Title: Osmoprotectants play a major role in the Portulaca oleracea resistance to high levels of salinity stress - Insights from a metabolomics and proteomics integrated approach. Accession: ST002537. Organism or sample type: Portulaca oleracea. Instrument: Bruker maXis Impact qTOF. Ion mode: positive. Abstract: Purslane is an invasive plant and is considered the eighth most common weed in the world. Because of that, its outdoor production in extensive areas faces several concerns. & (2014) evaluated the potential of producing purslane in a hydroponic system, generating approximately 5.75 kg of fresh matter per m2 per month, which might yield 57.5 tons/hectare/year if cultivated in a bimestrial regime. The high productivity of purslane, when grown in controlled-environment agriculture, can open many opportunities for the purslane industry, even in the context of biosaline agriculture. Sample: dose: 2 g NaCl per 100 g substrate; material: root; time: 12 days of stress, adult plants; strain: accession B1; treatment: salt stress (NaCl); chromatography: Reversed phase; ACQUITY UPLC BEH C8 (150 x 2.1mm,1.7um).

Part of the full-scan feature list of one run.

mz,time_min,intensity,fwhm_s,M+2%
523.8,2.72,1.1e3,6,-
693.5,2.72,1.1e3,12,-
429.4,2.73,2.4e3,8,-
323.1,2.73,2.1e3,4,-
711.4,2.73,8.1e2,7,-
739.5,2.74,1.4e3,3,-
590.4,2.74,1.3e3,9,-
623.5,2.74,9.4e2,3,-
596.4,2.74,8.4e2,5,-
717.4,2.75,2.3e3,7,-
415.4,2.75,1.4e3,5,-
723.5,2.75,9.7e2,8,-
467.3,2.75,8.7e2,7,-
465.3,2.76,2.1e3,7,-
301.1,2.76,1.9e3,3,-
611.4,2.76,1.2e3,7,-
595.4,2.77,2.1e3,7,-
437.4,2.77,1.9e3,5,-
362.9,2.77,1.2e3,5,-
406.3,2.77,1.1e3,7,-
742.5,2.77,1.0e3,12,-
366.4,2.77,9.6e2,6,-
451.4,2.77,9.5e2,7,-
425.3,2.77,1.4e3,6,-
551.5,2.77,1.2e3,6,-
600.4,2.77,9.8e2,4,-
664.5,2.77,8.2e2,11,-
802.5,2.78,1.8e3,11,-
1196.8,2.78,1.6e3,7,-
409.4,2.78,1.4e3,4,-
1215.7,2.78,1.4e3,6,-
466.3,2.78,1.2e3,7,-
583.4,2.79,1.9e3,6,-
307.2,2.80,2.3e3,3,-
611.4,2.80,2.1e3,7,-
795.6,2.80,1.9e3,3,-
627.4,2.80,1.6e3,7,-
522.6,2.80,1.5e3,9,-
717.5,2.80,1.4e3,9,-
623.0,2.80,1.0e3,44,-
